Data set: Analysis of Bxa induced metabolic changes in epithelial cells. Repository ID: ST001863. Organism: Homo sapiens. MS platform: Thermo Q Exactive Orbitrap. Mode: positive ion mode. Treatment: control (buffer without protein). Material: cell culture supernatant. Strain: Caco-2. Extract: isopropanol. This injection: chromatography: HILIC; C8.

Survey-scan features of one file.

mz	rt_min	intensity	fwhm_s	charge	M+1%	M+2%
497.119	7.92	3.0e4	4	-	-	-
608.148	7.92	2.5e4	5	-	-	-
692.110	7.92	2.4e4	5	-	-	-
581.080	7.92	2.1e4	6	-	-	-
640.578	7.92	2.0e4	4	-	-	-
390.024	7.92	1.9e4	4	-	-	-
689.168	7.93	1.0e5	4	1	22	-
696.093	7.93	1.7e4	5	-	-	-
84.911	7.93	4.0e4	4	-	-	-
564.604	7.93	2.0e4	3	-	-	-
522.064	7.93	1.9e4	8	-	-	-
86.909	7.93	1.8e4	4	-	-	-
590.611	7.93	1.7e4	3	-	-	-
646.125	7.94	1.9e5	4	1	18	-
757.155	7.94	5.7e4	4	1	24	-
676.136	7.94	4.0e4	6	-	-	-
565.106	7.94	3.6e4	5	-	-	-
468.112	7.94	2.8e4	4	-	-	-
425.069	7.94	2.7e4	4	-	-	-
620.119	7.94	2.6e4	4	-	-	-
612.132	7.94	2.5e4	3	2	39	-
654.112	7.94	2.4e4	4	2	52	-
688.106	7.94	2.0e4	4	2	60	-
719.178	7.94	2.0e4	4	-	-	-
556.617	7.94	1.8e4	4	-	-	-
714.113	7.94	6.4e4	5	-	-	-
598.598	7.94	2.4e4	3	2	40	-
624.604	7.94	1.8e4	3	-	-	-
492.053	7.95	1.1e5	6	1	12	-
603.083	7.95	1.1e5	6	1	19	-
381.024	7.95	9.5e4	7	1	11	-
449.011	7.95	6.4e4	7	1	13	-
482.361	7.95	6.4e4	3	1	27	-
671.071	7.95	4.8e4	6	1	18	-
633.093	7.95	3.1e4	7	-	-	-
782.100	7.95	2.8e4	5	-	-	-
744.123	7.95	1.8e4	6	-	-	-
560.041	7.95	5.5e4	7	1	15	-
399.251	7.95	3.0e4	21	-	-	-
628.028	7.95	2.5e4	6	-	-	-
218.139	7.95	2.2e4	6	-	-	-
532.973	7.95	2.0e4	8	-	-	-
120.102	7.97	1.4e5	2	-	-	-
247.140	7.97	1.3e5	3	1	9	-
132.065	7.97	1.0e5	1	-	-	-
504.343	7.97	3.7e4	3	-	-	-
353.955	7.97	2.0e4	3	-	-	-
405.969	7.97	1.9e4	9	-	-	-
468.309	7.97	9.4e4	3	1	22	-
90.091	7.97	8.3e4	4	-	-	-
516.999	7.97	2.1e4	7	-	-	-
411.034	7.97	1.8e4	9	-	-	-
337.981	7.97	1.8e4	5	-	-	-
482.406	7.98	2.2e4	21	-	-	-
421.943	7.98	1.8e4	5	-	-	-
490.291	7.98	7.5e4	3	1	27	-
242.926	7.98	7.1e4	4	-	-	-
558.278	7.98	2.9e4	3	1	30	-
90.977	7.98	2.6e4	5	-	-	-
226.952	7.99	8.6e4	4	-	-	-
506.265	7.99	6.8e4	3	1	21	-
172.094	7.99	5.2e4	6	-	-	-
158.092	7.99	2.8e4	3	-	-	-
197.173	7.99	2.8e4	35	-	-	-
258.900	7.99	2.0e4	4	-	-	-
176.029	8.00	3.9e4	5	-	-	-
438.379	8.00	2.0e4	14	-	-	-
144.982	8.00	7.3e4	12	-	-	-
192.003	8.00	1.7e4	3	-	-	-
106.086	8.01	8.5e4	6	-	-	-
358.037	8.01	2.4e4	3	-	-	-
342.063	8.01	6.7e4	2	-	-	-
330.968	8.01	1.9e4	3	-	-	-
410.050	8.01	1.9e4	3	-	-	-
86.060	8.01	1.8e4	4	-	-	-
299.020	8.02	1.3e5	5	1	7	-
314.994	8.02	8.6e4	3	-	-	-
254.136	8.02	4.8e4	3	1	9	-
266.152	8.02	3.0e4	10	-	-	-
372.073	8.02	2.6e4	5	-	-	-
270.110	8.02	2.0e4	3	-	-	-
439.077	8.02	1.9e4	4	-	-	-
131.118	8.02	1.4e5	3	1	6	-
263.096	8.02	1.1e5	4	1	10	-
114.091	8.02	6.8e4	4	-	-	-
271.952	8.02	6.7e4	5	-	-	-
344.021	8.02	6.0e4	4	-	-	-
231.033	8.03	6.9e4	4	-	-	-
189.069	8.03	6.2e4	7	-	-	-
396.035	8.03	3.5e4	4	-	-	-
247.007	8.03	2.8e4	4	-	-	-
590.062	8.03	2.6e4	4	-	-	-
287.926	8.03	1.8e4	5	-	-	-
151.951	8.04	5.4e4	4	-	-	-
358.000	8.04	4.4e4	3	-	-	-
426.045	8.04	2.2e4	3	-	-	-
255.978	8.04	1.2e5	5	1	6	-
133.061	8.04	1.2e5	5	-	-	-
316.953	8.04	5.0e4	3	-	-	-
397.993	8.04	3.7e4	3	-	-	-
290.013	8.04	3.1e4	3	-	-	-
522.075	8.04	2.3e4	3	-	-	-
552.028	8.04	2.0e4	2	-	-	-
552.086	8.04	1.9e4	3	-	-	-
328.047	8.05	1.6e5	4	-	-	-
371.053	8.05	1.6e5	3	-	-	-
217.017	8.05	1.3e5	3	1	5	-
411.045	8.05	1.3e5	3	1	7	-
135.977	8.05	1.2e5	4	-	-	-
192.999	8.05	9.9e4	3	-	-	-
232.991	8.05	8.2e4	3	-	-	-
382.019	8.05	7.7e4	3	-	-	-
387.027	8.05	7.0e4	3	-	-	-
76.039	8.05	6.2e4	3	-	-	-
479.033	8.05	5.9e4	3	-	-	-
342.026	8.05	5.8e4	3	-	-	-
329.031	8.05	4.9e4	4	-	-	-
508.059	8.05	4.9e4	2	-	-	-
576.047	8.05	4.9e4	3	-	-	-
425.061	8.05	4.8e4	3	1	13	-
274.039	8.05	4.5e4	3	-	-	-
439.040	8.05	4.2e4	3	-	-	-
605.073	8.05	3.2e4	2	-	-	-
374.032	8.05	3.1e4	3	-	-	-
493.049	8.05	3.1e4	4	-	-	-
345.979	8.05	3.1e4	3	-	-	-
536.054	8.05	3.1e4	3	-	-	-
427.019	8.05	3.1e4	3	-	-	-
565.081	8.05	2.9e4	2	-	-	-
175.119	8.05	2.8e4	5	-	-	-
455.072	8.05	2.7e4	3	-	-	-
547.020	8.05	2.6e4	3	-	-	-
495.007	8.05	2.5e4	2	-	-	-
633.068	8.05	2.5e4	3	-	-	-
125.986	8.05	2.4e4	14	-	-	-
662.095	8.05	1.9e4	2	-	-	-
619.089	8.05	1.8e4	3	-	-	-
248.965	8.05	1.8e4	3	-	-	-
523.059	8.05	1.8e4	3	-	-	-
484.041	8.05	1.8e4	3	-	-	-
620.073	8.05	1.8e4	3	-	-	-
428.074	8.05	1.7e4	3	-	-	-
455.014	8.05	1.7e4	3	-	-	-
177.025	8.05	1.1e5	4	-	-	-
358.058	8.05	7.9e4	3	1	8	-
468.067	8.05	4.8e4	2	1	14	-
569.433	8.05	3.7e4	5	1	37	-
208.973	8.05	3.4e4	4	-	-	-
345.005	8.05	2.9e4	5	-	-	-
155.043	8.05	2.9e4	3	-	-	-
450.006	8.05	2.7e4	3	-	-	-
261.044	8.05	2.6e4	4	-	-	-
134.118	8.05	2.5e4	4	-	-	-
592.021	8.05	2.0e4	3	-	-	-
352.992	8.05	2.0e4	4	-	-	-
420.980	8.05	1.9e4	4	-	-	-
158.027	8.06	8.5e4	32	-	-	-
244.129	8.06	2.4e4	3	-	-	-
313.000	8.06	1.8e4	5	-	-	-
647.084	8.06	1.9e4	4	-	-	-
180.087	8.07	3.9e4	11	-	-	-
482.083	8.07	3.5e4	3	-	-	-
550.070	8.07	2.7e4	3	-	-	-
317.325	8.07	2.4e4	11	-	-	-
579.097	8.07	2.2e4	2	-	-	-
526.432	8.07	1.9e4	12	1	36	-
231.116	8.07	1.8e4	24	-	-	-
385.069	8.08	1.6e5	2	1	10	-
401.042	8.08	5.5e4	2	-	-	-
453.056	8.08	4.2e4	2	-	-	-
442.090	8.08	4.2e4	2	-	-	-
304.028	8.08	3.9e4	2	-	-	-
496.098	8.08	2.2e4	2	-	-	-
185.115	8.08	2.0e4	11	-	-	-
467.072	8.08	1.9e4	2	-	-	-
356.042	8.08	9.1e4	2	-	-	-
399.084	8.08	7.0e4	2	-	-	-
288.054	8.08	6.4e4	3	-	-	-
372.016	8.08	4.9e4	2	-	-	-
429.095	8.08	2.6e4	2	-	-	-
424.029	8.08	1.9e4	2	-	-	-
415.058	8.08	1.7e4	2	-	-	-
472.080	8.09	6.5e4	2	-	-	-
222.108	8.09	5.9e4	3	-	-	-
524.093	8.09	4.1e4	2	-	-	-
327.015	8.09	4.0e4	2	-	-	-
370.058	8.09	3.5e4	2	-	-	-
128.071	8.09	3.3e4	41	-	-	-
553.120	8.09	2.8e4	1	-	-	-
158.118	8.09	2.5e4	23	-	-	-
400.068	8.09	2.2e4	2	-	-	-
219.098	8.09	2.1e4	3	-	-	-
427.079	8.09	1.2e5	1	-	-	-
595.131	8.09	6.1e4	2	-	-	-
443.053	8.09	6.0e4	1	-	-	-
470.122	8.09	5.9e4	1	-	-	-
624.157	8.09	4.0e4	1	-	-	-
345.076	8.09	3.2e4	2	-	-	-
302.070	8.09	2.9e4	2	-	-	-
611.104	8.09	2.4e4	2	-	-	-
250.178	8.09	2.3e4	10	-	-	-
332.081	8.09	2.2e4	2	-	-	-
342.989	8.09	2.0e4	2	-	-	-
495.067	8.09	2.0e4	2	-	-	-
107.070	8.09	1.9e4	11	-	-	-
500.132	8.10	5.0e4	2	-	-	-
259.028	8.10	4.6e4	2	-	-	-
513.127	8.10	4.5e4	2	-	-	-
528.122	8.10	3.6e4	1	-	-	-
520.135	8.10	3.5e4	1	1	18	-
604.161	8.10	3.1e4	1	-	-	-
445.289	8.10	1.7e4	4	2	54	-
443.118	8.10	1.7e5	2	2	27	-
535.130	8.10	1.7e5	2	2	38	-
611.169	8.10	1.4e5	2	-	-	-
619.155	8.10	1.2e5	2	2	40	-
527.644	8.10	8.4e4	2	-	-	-
711.168	8.10	7.9e4	2	1	29	-
703.181	8.10	6.9e4	2	1	22	-
451.105	8.10	6.5e4	1	-	-	-
222.988	8.10	5.9e4	3	-	-	-
627.142	8.10	4.9e4	2	1	21	-
391.040	8.10	3.5e4	3	-	-	-
559.091	8.10	3.1e4	2	-	-	-
787.206	8.10	3.0e4	5	-	-	-
703.683	8.10	2.7e4	2	2	56	-
543.619	8.10	2.3e4	2	-	-	-
505.161	8.12	7.5e4	3	1	15	-
76.076	8.12	4.2e4	3	-	-	-
203.114	8.12	3.6e4	3	-	-	-
168.006	8.12	5.7e4	9	-	-	-
130.055	8.14	6.0e4	4	-	-	-
483.179	8.14	2.2e4	6	-	-	-
102.055	8.16	1.1e5	4	-	-	-
293.146	8.16	7.8e4	4	1	14	-
85.028	8.16	3.1e4	4	-	-	-
80.049	8.16	2.5e4	3	-	-	-
112.039	8.16	1.9e4	3	-	-	-
477.162	8.16	5.0e4	5	-	-	-
331.093	8.16	3.4e4	6	-	-	-
147.632	8.16	3.2e4	4	-	-	-
146.523	8.16	3.1e4	4	-	-	-
129.590	8.16	2.4e4	4	-	-	-
130.512	8.16	2.4e4	4	-	-	-
607.266	8.16	1.8e4	2	-	-	-
171.062	8.17	2.9e4	8	-	-	-
173.452	8.17	2.8e4	3	-	-	-
129.066	8.18	4.3e4	5	-	-	-
70.065	8.18	6.8e4	1	-	-	-
219.134	8.18	5.1e4	3	1	17	-
170.055	8.18	3.6e4	8	-	-	-
779.721	8.18	2.4e4	8	-	-	-
173.454	8.19	2.0e4	1	-	-	-
203.139	8.19	1.9e5	3	1	8	-
338.113	8.19	3.4e4	11	-	-	-
169.055	8.21	3.8e4	7	-	-	-
779.219	8.21	2.9e4	13	1	31	-
516.654	8.21	1.9e4	6	2	39	-
117.068	8.22	2.7e4	4	-	-	-
503.097	8.24	2.3e4	9	-	-	-
152.070	8.25	3.8e4	4	-	-	-
202.069	8.25	2.6e4	8	-	-	-
144.102	8.25	2.3e4	7	-	-	-
544.120	8.25	1.8e4	7	-	-	-
620.157	8.25	1.7e4	4	-	-	-
160.034	8.25	7.8e4	3	-	-	-
516.152	8.25	3.7e4	6	-	-	-
440.109	8.25	1.8e4	5	-	-	-
611.670	8.26	6.3e4	8	-	-	-
627.142	8.26	2.7e4	5	-	-	-
587.122	8.26	1.8e4	7	2	47	-
467.302	8.26	1.7e4	4	2	43	-
695.695	8.26	3.5e4	9	-	-	-
328.086	8.26	2.7e4	3	-	-	-
647.102	8.26	1.8e4	8	-	-	-
196.170	8.27	1.8e5	4	-	-	-
451.104	8.27	3.4e4	7	2	30	-
479.051	8.27	2.7e4	10	-	-	-
457.069	8.27	1.8e4	10	-	-	-
527.645	8.28	8.3e4	7	1	7	-
496.137	8.28	1.8e4	4	-	-	-
152.071	8.28	6.3e4	6	-	-	-
443.619	8.28	4.1e4	7	-	-	-
248.164	8.29	5.6e4	7	1	15	-
175.119	8.29	2.1e4	8	-	-	-
524.135	8.29	1.8e4	7	-	-	-
612.171	8.29	1.7e4	7	-	-	-
196.170	8.29	1.9e5	5	-	-	-
427.079	8.29	3.2e4	6	-	-	-
250.178	8.29	2.3e4	6	-	-	-
158.027	8.30	8.3e4	9	-	-	-
276.144	8.30	5.7e4	4	1	14	-
171.084	8.30	6.1e4	7	1	9	-
240.121	8.30	3.0e4	3	-	-	-
595.130	8.31	2.1e4	6	-	-	-
327.015	8.32	2.6e4	6	-	-	-
154.059	8.32	3.1e4	1	-	-	-
259.028	8.32	2.9e4	7	-	-	-
268.052	8.33	1.9e4	3	-	-	-
151.048	8.33	5.8e4	2	-	-	-
160.133	8.36	1.6e5	2	-	-	-
170.033	8.36	1.8e5	1	-	-	-
105.104	8.36	6.3e4	5	-	-	-
243.183	8.36	1.7e4	3	-	-	-
160.133	8.38	1.9e5	3	1	6	-
322.110	8.40	5.6e4	5	1	13	-
490.161	8.40	3.4e4	6	1	18	-
416.198	8.40	1.6e5	2	1	15	-
90.055	8.40	1.5e5	2	-	-	-
453.180	8.40	6.4e4	3	-	-	-
133.074	8.40	5.3e4	3	-	-	-
176.041	8.40	3.8e4	3	-	-	-
307.110	8.40	3.7e4	3	1	12	-
438.180	8.40	3.6e4	3	-	-	-
547.267	8.40	3.1e4	2	1	17	-
152.022	8.40	2.8e4	5	-	-	-
160.097	8.41	3.2e4	3	-	-	-
184.986	8.42	9.3e4	3	-	-	-
191.040	8.42	1.6e5	3	-	-	-
90.055	8.42	1.2e5	3	-	-	-
222.112	8.42	2.2e4	9	-	-	-
161.038	8.43	4.1e4	4	-	-	-
273.254	8.44	2.1e4	4	-	-	-
191.040	8.44	1.4e5	5	-	-	-
203.081	8.45	1.1e5	3	-	-	-
74.096	8.45	1.0e5	4	-	-	-
489.315	8.45	2.1e4	5	2	53	-
598.180	8.45	1.9e4	3	-	-	-
150.058	8.45	1.8e4	20	-	-	-
169.058	8.46	1.0e5	4	-	-	-
201.087	8.46	4.5e4	4	1	10	-
262.078	8.46	1.2e5	3	1	8	-
501.166	8.46	7.0e4	2	1	16	-
256.070	8.46	6.4e4	3	1	10	12
430.129	8.46	5.9e4	3	1	17	-
408.147	8.46	2.2e4	3	-	-	-
330.065	8.46	2.0e4	4	-	-	-
148.097	8.47	6.3e4	7	-	-	-
278.051	8.47	3.7e4	3	-	-	-
220.067	8.48	5.1e4	4	-	-	-
214.059	8.48	4.5e4	3	-	-	-
459.156	8.48	2.2e4	2	-	-	-
123.055	8.48	1.9e4	19	-	-	-
159.076	8.48	1.9e5	4	1	8	-
143.959	8.48	7.4e4	4	-	-	-
189.123	8.49	3.5e4	4	-	-	-
140.996	8.50	6.5e4	6	-	-	-
74.096	8.51	1.1e5	3	-	-	-
123.080	8.51	7.8e4	8	-	-	-
171.186	8.51	2.4e4	39	-	-	-
161.970	8.52	7.2e4	6	-	-	-
262.180	8.52	3.7e4	41	-	-	-
203.081	8.52	1.2e5	3	-	-	-
144.982	8.52	7.9e4	9	-	-	-
146.081	8.52	7.7e4	6	1	7	-
289.293	8.52	6.4e4	40	-	-	-
197.090	8.52	3.7e4	3	-	-	-
102.055	8.52	1.9e4	20	-	-	-
317.325	8.53	2.5e4	41	-	-	-
307.122	8.53	2.4e4	3	-	-	-
262.129	8.53	2.0e4	4	-	-	-
143.959	8.53	1.2e5	3	-	-	-
158.027	8.53	1.0e5	8	-	-	-
175.108	8.54	1.3e5	4	-	-	-
250.178	8.54	4.2e4	17	-	-	-
114.091	8.54	2.0e4	40	-	-	-
226.951	8.55	3.5e4	17	-	-	-
163.123	8.55	4.4e4	4	1	13	-
140.068	8.55	3.2e4	13	-	-	-
100.112	8.55	2.2e4	20	-	-	-
163.133	8.56	1.3e5	12	-	-	-
203.081	8.56	1.1e5	1	-	-	-
152.071	8.56	6.1e4	5	-	-	-
144.982	8.56	8.1e4	32	-	-	-
228.196	8.56	4.0e4	20	1	17	-
347.150	8.56	2.0e4	4	-	-	-
216.063	8.57	5.0e4	3	-	-	-
152.071	8.57	5.9e4	8	-	-	-
298.101	8.57	4.7e4	4	1	11	-
228.098	8.57	4.3e4	3	1	13	-
270.984	8.57	2.1e4	13	-	-	-
132.077	8.58	7.6e4	5	-	-	-
316.321	8.59	1.2e5	40	-	-	-
123.080	8.59	8.9e4	5	-	-	-
102.128	8.59	4.3e4	39	-	-	-
570.458	8.59	2.1e4	23	-	-	-
146.980	8.60	3.7e4	40	-	-	-
482.405	8.60	3.0e4	40	-	-	-
399.251	8.60	3.0e4	39	-	-	-
438.379	8.60	2.5e4	41	-	-	-
125.972	8.60	1.7e4	11	-	-	-
132.102	8.60	1.9e5	5	-	-	-
203.081	8.60	1.2e5	8	-	-	-
74.096	8.60	1.2e5	9	1	6	-
116.972	8.60	3.9e4	13	-	-	-
242.077	8.60	3.4e4	6	1	10	-
526.432	8.60	2.4e4	41	-	-	-
117.980	8.60	2.2e4	11	-	-	-
143.959	8.61	1.7e5	10	1	4	42
123.080	8.61	8.9e4	14	-	-	-
